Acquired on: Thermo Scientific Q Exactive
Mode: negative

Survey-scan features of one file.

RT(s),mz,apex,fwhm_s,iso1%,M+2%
1002,205.160,5.5e4,4,-,-
1002,147.067,5.2e4,2,-,-
1002,122.061,5.2e4,2,-,-
1002,254.115,5.0e4,3,-,-
1002,112.051,4.2e4,3,-,-
1002,141.067,4.0e4,4,-,-
1002,138.056,3.3e4,5,-,-
1002,148.063,3.1e4,6,-,-
1002,346.260,8.4e4,3,-,-
1002,131.091,3.7e4,12,-,-
1003,96.960,2.7e5,70,-,-
1003,97.000,8.1e4,6,-,-
1004,95.010,5.2e4,17,-,-
1006,173.957,5.3e4,13,-,-
1008,140.963,1.1e5,9,-,-
1008,154.940,8.4e4,17,-,-
1008,96.939,8.2e4,19,-,-
1012,141.071,1.1e5,6,-,-
1012,127.997,3.7e4,9,-,-
1012,155.064,8.6e4,6,-,-
1012,97.000,8.2e4,10,-,-
1013,135.045,9.5e4,13,-,-
1015,130.061,2.3e5,2,-,-
1015,124.052,1.9e5,2,-,-
1015,269.212,1.6e5,2,-,-
1015,271.228,1.3e5,2,-,-
1015,124.040,1.1e5,2,-,-
1015,297.243,1.1e5,2,-,-
1015,137.036,1.1e5,11,-,-
1015,92.035,9.6e4,2,-,-
1015,164.072,9.3e4,2,-,-
1015,390.294,9.1e4,27,-,-
1015,165.078,9.0e4,2,-,-
1015,213.150,7.8e4,3,-,-
1015,130.051,7.7e4,2,-,-
1015,118.051,7.3e4,3,-,-
1015,191.113,7.1e4,2,-,-
1015,144.067,6.2e4,2,-,-
1015,165.067,6.1e4,2,-,-
1015,173.118,5.1e4,3,-,-
